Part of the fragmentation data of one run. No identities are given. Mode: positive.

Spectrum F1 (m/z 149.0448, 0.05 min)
[73.0474,0.467] [75.0266,0.260] [91.0579,1.000] [93.0371,0.494] [115.9704,0.268] [116.9663,0.166] [121.0285,0.433] [121.0649,0.122] [138.9852,0.165] [149.0444,0.589]

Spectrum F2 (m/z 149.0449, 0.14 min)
[50.0217,0.097] [73.0473,0.470] [75.0266,0.259] [85.9612,0.079] [91.0578,1.000] [93.0373,0.597] [115.9702,0.268] [116.9561,0.085] [116.9665,0.208] [121.0288,0.427] [121.0658,0.090] [129.0025,0.078] [138.9851,0.128] [149.0447,0.549]

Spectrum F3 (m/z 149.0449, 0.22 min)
[73.0472,0.357] [75.0267,0.211] [77.0967,0.087] [91.0579,1.000] [93.0373,0.499] [115.9701,0.174] [116.9663,0.147] [121.0284,0.316] [121.0652,0.113] [138.9857,0.127] [149.0446,0.488]

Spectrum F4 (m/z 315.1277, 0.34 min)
[55.0549,0.032] [80.9456,0.041] [109.1013,0.038] [116.9664,0.433] [142.9817,0.290] [153.0030,0.069] [154.9819,0.041] [156.9978,0.083] [166.9815,0.062] [168.9976,0.174] [171.0130,0.962] [183.0133,0.034] [199.0439,0.077] [207.0493,0.059] [213.0234,0.030] [225.0599,1.000] [243.0704,0.353] [283.1064,0.057]

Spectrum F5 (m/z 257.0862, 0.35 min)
[55.0549,0.045] [80.9456,0.047] [98.9561,0.059] [109.1014,0.045] [116.9665,0.623] [130.9816,0.102] [142.9818,0.385] [156.9975,0.108] [166.9818,0.033] [168.9971,0.183] [171.0130,1.000] [185.0284,0.090] [199.0447,0.043] [207.0499,0.064] [223.0442,0.051] [225.0603,0.652] [243.0709,0.149]

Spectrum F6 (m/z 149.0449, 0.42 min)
[73.0475,0.574] [75.0270,0.281] [91.0585,1.000] [93.0369,0.626] [121.0287,0.994] [121.0389,0.304] [121.0652,0.618] [149.0447,0.690]

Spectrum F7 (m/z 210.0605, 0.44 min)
[55.9352,0.534] [66.9897,0.052] [116.9664,0.130] [130.9819,0.592] [144.9975,1.000] [156.9968,0.053] [171.0121,0.061] [177.9433,0.051] [185.0291,0.656] [187.0447,0.109]

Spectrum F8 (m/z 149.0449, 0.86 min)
[73.0473,0.408] [75.0268,0.260] [91.0579,1.000] [93.0369,0.396] [93.0695,0.096] [115.9703,0.198] [116.9668,0.114] [121.0285,0.401] [121.0395,0.129] [149.0446,0.544]

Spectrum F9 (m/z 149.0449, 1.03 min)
[65.0394,0.159] [73.0473,0.376] [75.0267,0.240] [84.9158,0.094] [91.0580,1.000] [93.0374,0.644] [95.0906,0.083] [115.9703,0.281] [116.9665,0.185] [121.0286,0.341] [121.0649,0.205] [138.9858,0.123] [149.0448,0.577]

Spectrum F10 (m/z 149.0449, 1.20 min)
[73.0473,0.375] [75.0266,0.177] [91.0580,1.000] [93.0374,0.498] [107.9058,0.086] [115.9702,0.232] [116.9667,0.176] [121.0285,0.293] [149.0448,0.535]

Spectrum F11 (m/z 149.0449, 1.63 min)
[71.9101,0.096] [73.0472,0.400] [75.0264,0.309] [91.0581,1.000] [93.0368,0.467] [113.0460,0.103] [115.9704,0.332] [116.9662,0.147] [121.0284,0.460] [149.0450,0.582]

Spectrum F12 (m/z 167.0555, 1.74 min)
[64.0489,0.521] [100.0250,0.464] [116.9664,0.612] [121.0651,0.863] [121.1000,0.522] [148.9061,0.517] [167.0554,1.000]

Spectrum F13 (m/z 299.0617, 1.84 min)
[122.1019,0.034] [129.0389,0.040] [192.2267,0.036] [255.7765,0.045] [267.1112,0.061] [268.9967,0.049] [283.0302,0.222] [285.0299,0.109] [299.0616,1.000]

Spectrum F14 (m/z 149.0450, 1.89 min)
[73.0474,0.448] [75.0268,0.166] [79.9498,0.116] [91.0580,1.000] [93.0376,0.492] [115.9705,0.150] [121.0285,0.469] [121.0651,0.135] [135.0745,0.095] [149.0448,0.482]

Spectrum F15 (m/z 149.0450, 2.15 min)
[73.0474,0.410] [75.0268,0.252] [91.0581,1.000] [93.0371,0.431] [115.9704,0.173] [116.9665,0.109] [121.0286,0.357] [121.0650,0.104] [131.0748,0.080] [138.9862,0.128] [149.0448,0.629]

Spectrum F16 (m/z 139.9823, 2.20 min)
[66.9575,0.025] [74.0969,0.071] [80.9457,0.247] [95.0495,0.031] [98.9558,0.061] [116.9662,1.000] [139.9822,0.493]

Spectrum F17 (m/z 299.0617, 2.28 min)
[64.9428,0.052] [91.0235,0.048] [91.0579,0.054] [115.0981,0.044] [196.1658,0.053] [211.0872,0.047] [223.0860,0.091] [266.9993,0.058] [267.1124,0.356] [273.7517,0.046] [283.0299,0.166] [285.0280,0.133] [299.0616,1.000]

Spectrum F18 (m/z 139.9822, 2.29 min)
[74.0969,0.109] [80.9456,0.218] [95.0499,0.044] [98.9561,0.087] [116.9662,1.000] [130.1188,0.022] [139.9822,0.531]

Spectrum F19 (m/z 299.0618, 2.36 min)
[51.0009,0.025] [91.0575,0.026] [185.0702,0.062] [211.0872,0.128] [213.0650,0.025] [223.0865,0.299] [249.1022,0.111] [267.1127,1.000] [283.0302,0.084] [285.0275,0.029] [299.0618,0.464]

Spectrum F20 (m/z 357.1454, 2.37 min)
[52.0334,0.052] [227.0825,0.121] [339.1363,0.069] [350.0647,0.055] [357.1453,1.000]

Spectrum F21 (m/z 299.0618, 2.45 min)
[61.9629,0.049] [69.0339,0.085] [73.0472,0.061] [78.8765,0.051] [91.0578,0.076] [135.0803,0.061] [267.1115,0.078] [281.0514,0.068] [283.0295,0.183] [285.0275,0.066] [299.0617,1.000]

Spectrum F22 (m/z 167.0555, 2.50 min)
[83.0608,0.517] [93.0707,0.472] [107.0860,0.459] [138.0786,0.779] [167.0549,1.000]

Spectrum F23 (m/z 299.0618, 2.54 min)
[51.9540,0.058] [128.0388,0.052] [283.0308,0.196] [285.0277,0.150] [299.0617,1.000]

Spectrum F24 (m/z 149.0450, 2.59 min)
[63.0608,0.105] [73.0474,0.406] [75.0267,0.196] [91.0582,1.000] [93.0369,0.409] [94.1193,0.101] [115.9701,0.209] [116.9665,0.124] [121.0285,0.397] [121.0394,0.085] [138.9857,0.144] [149.0448,0.354]

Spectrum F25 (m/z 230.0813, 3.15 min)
[129.0700,0.102] [156.0808,1.000] [184.0758,0.559] [212.0706,0.282] [230.0807,0.032]

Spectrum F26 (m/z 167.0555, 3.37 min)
[60.0485,0.201] [78.8797,0.220] [84.9598,0.288] [107.0852,0.538] [117.0727,0.233] [121.1013,0.375] [131.9481,0.209] [143.9772,0.271] [167.0551,1.000]

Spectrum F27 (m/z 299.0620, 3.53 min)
[93.0696,0.056] [181.0137,0.083] [265.1649,0.056] [283.0316,0.139] [285.0266,0.107] [299.0590,1.000]

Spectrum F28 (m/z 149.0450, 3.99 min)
[65.0392,0.211] [73.0473,0.442] [75.0266,0.201] [89.8978,0.111] [91.0580,1.000] [93.0368,0.378] [107.0864,0.118] [115.9701,0.135] [121.0286,0.415] [149.0450,0.457]

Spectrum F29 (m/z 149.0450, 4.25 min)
[65.0391,0.328] [69.8807,0.154] [73.0473,0.647] [75.0268,0.287] [91.0579,1.000] [93.0374,0.672] [115.9705,0.253] [121.0287,0.796] [121.0381,0.227] [140.9322,0.182] [149.0449,0.638]

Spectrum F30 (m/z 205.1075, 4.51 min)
[149.0444,0.124] [151.0238,0.126] [153.0032,0.060] [155.0186,0.115] [167.0554,0.740] [169.0346,1.000] [171.0138,0.521] [177.0756,0.039] [181.0702,0.041] [190.0712,0.020] [192.0503,0.024] [195.0866,0.445] [197.0662,0.248]

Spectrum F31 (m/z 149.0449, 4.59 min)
[65.0392,0.315] [73.0473,0.250] [75.0266,0.141] [91.0579,0.600] [93.0365,0.254] [112.0717,0.076] [115.9704,0.099] [121.0285,1.000] [121.0388,0.175] [149.0449,0.317]

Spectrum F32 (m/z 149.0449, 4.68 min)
[65.0391,0.154] [73.0473,0.319] [75.0268,0.264] [91.0580,1.000] [93.0367,0.431] [121.0284,0.593] [149.0449,0.488]

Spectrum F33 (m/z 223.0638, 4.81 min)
[69.4359,0.093] [78.5983,0.125] [80.4604,0.099] [91.0577,0.298] [91.4068,0.112] [93.0545,0.120] [120.3085,0.109] [121.2483,0.113] [218.6880,1.000] [223.0630,0.427]

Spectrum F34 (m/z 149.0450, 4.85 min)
[73.0476,0.625] [75.0267,0.274] [91.0580,1.000] [93.0374,0.554] [111.0444,0.124] [121.0286,0.702] [121.0382,0.126] [149.0452,0.499]

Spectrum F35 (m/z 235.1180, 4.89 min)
[57.0705,0.036] [151.0240,0.110] [153.0036,0.101] [155.0190,0.421] [156.9983,0.120] [169.0347,0.827] [171.0138,1.000] [172.9932,0.091] [179.0558,0.095] [181.0344,0.042] [183.0502,0.266] [185.0301,0.053] [197.0660,0.810] [199.0451,0.485] [207.0862,0.052] [211.0814,0.039] [225.0971,0.713] [227.0765,0.263]

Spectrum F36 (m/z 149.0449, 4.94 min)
[59.9902,0.131] [65.0393,0.131] [73.0474,0.524] [75.0267,0.316] [91.0579,1.000] [93.0368,0.456] [95.0467,0.127] [115.9713,0.116] [121.0285,0.561] [121.0383,0.136] [121.1006,0.130] [149.0447,0.378]

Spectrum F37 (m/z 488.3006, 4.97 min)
[57.0705,0.110] [74.0970,1.000] [119.0858,0.377] [225.1032,0.112]

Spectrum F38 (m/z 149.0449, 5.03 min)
[73.0474,0.233] [75.0265,0.171] [91.0579,1.000] [93.0374,0.562] [121.0286,0.481] [121.0390,0.164] [121.0648,0.119] [137.8716,0.118] [139.8737,0.092] [149.0449,0.361]

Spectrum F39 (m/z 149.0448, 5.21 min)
[50.0079,0.105] [73.0473,0.443] [74.8786,0.121] [75.0271,0.137] [91.0580,1.000] [91.1278,0.116] [93.0368,0.371] [121.0288,0.641] [121.0388,0.125] [149.0452,0.530]

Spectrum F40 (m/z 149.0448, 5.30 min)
[65.0392,0.195] [73.0473,0.432] [75.0267,0.246] [82.0368,0.104] [87.0242,0.117] [91.0578,1.000] [93.0370,0.435] [115.8522,0.114] [121.0285,0.578] [121.0394,0.250] [149.0446,0.533]

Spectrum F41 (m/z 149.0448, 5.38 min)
[65.0392,0.122] [73.0474,0.378] [75.0266,0.123] [91.0579,1.000] [93.0370,0.399] [105.0343,0.298] [121.0291,0.690] [149.0449,0.506]

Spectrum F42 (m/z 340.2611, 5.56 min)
[57.0706,0.099] [57.0833,0.031] [74.0970,1.000] [98.9846,0.385] [108.1337,0.035] [205.0081,0.034] [303.3333,0.039]

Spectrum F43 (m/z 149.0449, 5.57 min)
[65.0390,0.278] [73.0472,0.402] [75.0266,0.270] [86.9780,0.129] [91.0579,1.000] [93.0369,0.285] [104.0679,0.122] [121.0283,0.942] [121.0381,0.210] [131.0464,0.123] [135.8698,0.124] [149.0443,0.625]

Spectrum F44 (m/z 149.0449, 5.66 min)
[65.0391,0.217] [73.0473,0.583] [75.0266,0.213] [91.0577,1.000] [93.0367,0.658] [121.0284,0.862] [121.0393,0.293] [149.0448,0.623]

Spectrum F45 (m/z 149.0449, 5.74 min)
[65.0393,0.274] [73.0473,0.346] [75.0266,0.220] [75.0711,0.143] [91.0580,1.000] [93.0367,0.496] [97.9622,0.141] [121.0286,0.766] [121.0390,0.242] [149.0449,0.482]

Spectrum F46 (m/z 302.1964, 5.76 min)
[151.0246,0.076] [167.0559,0.067] [169.0343,0.273] [171.0138,0.264] [181.0707,0.096] [183.0502,0.107] [195.0861,0.164] [197.0660,0.552] [199.0454,0.238] [209.1022,0.159] [223.1177,0.283] [225.0972,0.553] [227.0770,0.190] [235.1165,0.070] [237.1329,0.268] [251.1492,0.559] [253.1286,0.389] [279.1805,1.000]

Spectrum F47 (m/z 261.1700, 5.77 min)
[151.0240,0.144] [155.0190,0.202] [167.0553,0.178] [169.0347,0.941] [171.0139,0.658] [179.0553,0.102] [181.0711,0.151] [183.0503,0.179] [195.0866,0.292] [197.0659,1.000] [199.0452,0.492] [209.1023,0.243] [223.1180,0.480] [225.0972,0.934] [227.0765,0.257] [237.1335,0.229] [251.1492,0.659] [253.1285,0.365]

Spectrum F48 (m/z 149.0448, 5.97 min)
[65.0391,0.240] [73.0474,0.360] [75.0268,0.210] [84.0136,0.156] [91.0579,0.940] [93.0372,0.399] [115.9979,0.158] [121.0289,1.000] [121.0379,0.234] [149.0449,0.371]

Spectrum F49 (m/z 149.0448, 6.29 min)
[68.9375,0.485] [91.0578,1.000] [112.0212,0.502] [121.0285,0.574]

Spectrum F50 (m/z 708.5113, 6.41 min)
[55.0284,0.041] [57.0706,0.160] [63.9941,0.032] [101.8559,0.040] [169.1548,0.034] [232.9389,0.035] [303.3445,0.093] [321.2267,0.037] [327.0781,0.233] [341.3649,0.038] [383.1421,0.385] [439.2029,0.511] [495.2661,1.000] [551.2319,0.050] [551.3271,0.401] [569.0621,0.041] [607.3949,0.243] [663.4395,0.058]

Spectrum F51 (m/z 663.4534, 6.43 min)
[52.0303,0.023] [55.0285,0.043] [57.0706,0.229] [81.0610,0.023] [121.1090,0.022] [121.8865,0.023] [192.2149,0.023] [251.0469,0.038] [303.3178,0.048] [303.3536,0.027] [327.0785,0.330] [383.1404,0.448] [439.2029,0.624] [495.1844,0.045] [495.2659,1.000] [551.2413,0.028] [551.3292,0.402] [607.3897,0.077]

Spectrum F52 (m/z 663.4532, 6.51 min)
[55.0280,0.035] [57.0706,0.318] [147.1170,0.024] [219.7786,0.033] [251.0465,0.044] [327.0779,0.545] [383.1405,0.592] [439.2030,0.655] [495.2658,1.000] [551.3282,0.386] [607.3889,0.094]

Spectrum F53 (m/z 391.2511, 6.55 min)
[225.0424,0.257] [227.0220,0.368] [229.0011,0.260] [239.0589,0.295] [241.0371,0.249] [243.0174,0.354] [253.0746,0.515] [255.0533,0.488] [257.0318,0.378] [269.0686,0.521] [281.1055,0.792] [285.0636,0.485] [297.1003,0.910] [313.0948,0.969] [323.1529,0.865] [339.1475,0.752] [365.1970,0.250] [391.2502,1.000]

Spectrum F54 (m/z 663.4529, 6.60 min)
[55.0284,0.042] [57.0706,0.229] [189.8934,0.040] [243.8343,0.033] [251.0453,0.035] [303.3313,0.091] [312.2429,0.031] [327.0780,0.432] [332.8253,0.030] [383.1404,0.476] [439.2021,0.676] [495.1844,0.046] [495.2660,1.000] [551.2414,0.033] [551.3290,0.382] [572.8901,0.033] [607.3868,0.081]

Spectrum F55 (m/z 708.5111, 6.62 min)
[56.0498,0.042] [57.0706,0.222] [81.0700,0.046] [252.2320,0.068] [276.2670,0.151] [327.0774,0.229] [383.1405,0.498] [439.2030,0.712] [495.2658,1.000] [551.3285,0.581] [607.3918,0.432] [663.4527,0.119]

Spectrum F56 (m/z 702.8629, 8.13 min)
[90.9771,0.827] [158.9640,0.697] [225.8394,0.026] [226.9511,1.000] [228.7345,0.024] [303.3394,0.052] [362.9228,0.071]

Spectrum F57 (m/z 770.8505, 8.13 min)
[90.9771,0.691] [91.0425,0.028] [158.9640,0.616] [224.2831,0.047] [226.9515,1.000] [275.8152,0.024] [294.9397,0.037] [296.7514,0.028] [362.9256,0.101] [445.0050,0.033] [671.6727,0.024]

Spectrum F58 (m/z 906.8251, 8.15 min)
[90.9770,0.551] [158.9641,0.606] [226.9513,1.000] [294.9378,0.034] [303.3104,0.021] [303.3500,0.022] [362.9256,0.165] [430.9136,0.063]

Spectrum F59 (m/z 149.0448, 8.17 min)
[75.0267,0.405] [91.0577,1.000] [93.0372,0.476] [121.0284,0.927] [139.1314,0.359] [149.0449,0.494]

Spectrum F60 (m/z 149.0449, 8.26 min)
[57.9352,0.212] [73.0474,0.375] [75.0267,0.288] [91.0579,1.000] [93.0367,0.429] [121.0287,0.543] [121.0393,0.165] [149.0448,0.408]

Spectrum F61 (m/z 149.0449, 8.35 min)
[65.0394,0.188] [72.9379,0.199] [73.0472,0.490] [75.0267,0.340] [91.0578,1.000] [93.0367,0.526] [93.0430,0.142] [113.9636,0.219] [116.9724,0.198] [121.0283,0.769] [121.0383,0.247] [131.9738,0.313] [149.0446,0.466]

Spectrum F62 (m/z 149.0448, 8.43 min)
[65.0390,0.173] [72.9377,0.185] [73.0474,0.420] [75.0266,0.278] [91.0578,1.000] [93.0369,0.279] [113.9637,0.212] [115.8561,0.105] [115.9700,0.132] [121.0283,0.491] [131.9741,0.170] [149.0447,0.448]

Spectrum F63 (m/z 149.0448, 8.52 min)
[53.9009,0.084] [65.0390,0.156] [72.9377,0.130] [73.0472,0.275] [75.0269,0.161] [91.0579,1.000] [93.0368,0.410] [107.9063,0.129] [113.9640,0.131] [115.9702,0.209] [121.0287,0.472] [121.0378,0.102] [131.9741,0.124] [138.9864,0.110] [143.9275,0.122] [149.0450,0.392]

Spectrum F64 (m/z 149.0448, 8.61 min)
[72.9374,0.167] [73.0474,0.460] [75.0266,0.334] [89.9045,0.122] [91.0578,1.000] [93.0369,0.556] [107.9066,0.358] [113.9632,0.170] [115.9699,0.462] [116.9663,0.221] [121.0286,0.530] [121.0383,0.135] [121.0660,0.176] [125.9169,0.165] [138.9861,0.147] [143.9267,0.164] [145.9560,0.132] [149.0447,0.634]

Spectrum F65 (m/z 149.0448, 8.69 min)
[65.0393,0.144] [73.0474,0.558] [75.0265,0.276] [89.8742,0.113] [91.0579,1.000] [92.9101,0.110] [93.0370,0.549] [97.8990,0.123] [107.9061,0.295] [113.9646,0.135] [115.9701,0.319] [116.9660,0.186] [121.0286,0.497] [121.0386,0.170] [137.9457,0.114] [138.9859,0.196] [143.9272,0.289] [149.0448,0.503]

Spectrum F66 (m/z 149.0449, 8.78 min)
[65.0393,0.171] [73.0474,0.448] [75.0266,0.442] [79.9495,0.175] [89.9099,0.110] [91.0579,1.000] [93.0369,0.541] [107.9063,0.284] [115.9703,0.554] [116.9654,0.165] [121.0287,0.353] [121.0383,0.139] [138.9863,0.149] [143.9275,0.217] [149.0449,0.649]

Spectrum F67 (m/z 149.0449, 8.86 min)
[73.0472,0.491] [75.0268,0.341] [91.0577,1.000] [93.0369,0.376] [107.9062,0.259] [111.0443,0.166] [115.9702,0.412] [116.9663,0.193] [121.0285,0.443] [121.0386,0.214] [125.9168,0.169] [143.9272,0.235] [143.9770,0.115] [149.0446,0.552]

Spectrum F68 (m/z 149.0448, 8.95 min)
[65.0390,0.140] [73.0473,0.489] [75.0265,0.245] [91.0578,1.000] [93.0368,0.444] [107.9060,0.205] [113.0450,0.091] [114.0352,0.129] [115.9704,0.315] [116.9670,0.144] [121.0286,0.547] [138.9868,0.122] [149.0442,0.473]

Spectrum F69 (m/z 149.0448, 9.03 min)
[73.0472,0.353] [75.0265,0.254] [91.0578,1.000] [93.0373,0.553] [107.9066,0.170] [115.8712,0.091] [115.9703,0.243] [116.9660,0.104] [121.0284,0.323] [143.9269,0.164] [149.0447,0.556]

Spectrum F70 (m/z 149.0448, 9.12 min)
[65.0393,0.130] [73.0473,0.472] [75.0267,0.380] [79.9496,0.115] [91.0579,1.000] [93.0368,0.405] [93.0693,0.138] [107.9064,0.195] [115.9703,0.286] [116.9666,0.141] [121.0285,0.445] [138.9861,0.122] [143.9270,0.122] [149.0446,0.478]

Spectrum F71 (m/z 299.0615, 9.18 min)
[74.0551,0.028] [83.0743,0.034] [91.0578,0.056] [93.0565,0.037] [167.8663,0.037] [186.0069,0.033] [203.0252,0.032] [222.8689,0.053] [222.8902,0.054] [268.9952,0.033] [280.2208,0.028] [281.0513,0.048] [283.0298,0.261] [283.0567,0.029] [285.0287,0.097] [299.0617,1.000]

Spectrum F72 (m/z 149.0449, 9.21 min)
[73.0475,0.430] [75.0267,0.274] [79.9491,0.111] [91.0579,1.000] [93.0373,0.461] [107.9066,0.155] [115.9702,0.387] [116.9661,0.126] [121.0286,0.337] [121.0391,0.105] [143.9271,0.091] [149.0447,0.488]

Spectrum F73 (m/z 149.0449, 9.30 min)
[73.0473,0.457] [75.0266,0.262] [91.0580,1.000] [93.0370,0.593] [115.9702,0.239] [121.0286,0.435] [126.1696,0.105] [149.0448,0.469]

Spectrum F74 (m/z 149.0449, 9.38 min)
[65.0391,0.139] [73.0473,0.361] [75.0267,0.295] [88.1099,0.086] [91.0579,1.000] [93.0374,0.503] [115.9702,0.286] [116.9664,0.131] [121.0286,0.299] [133.0143,0.121] [138.9864,0.094] [149.0446,0.513]

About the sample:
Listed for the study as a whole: Botrytis cinerea, Bacillus subtilis
Mass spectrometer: Q Exactive HF
Preparation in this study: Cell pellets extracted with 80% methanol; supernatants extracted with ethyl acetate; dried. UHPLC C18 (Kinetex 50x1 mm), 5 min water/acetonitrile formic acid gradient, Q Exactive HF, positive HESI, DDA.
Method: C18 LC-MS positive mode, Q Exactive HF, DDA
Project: Botrytis-Bacillus - Interaction
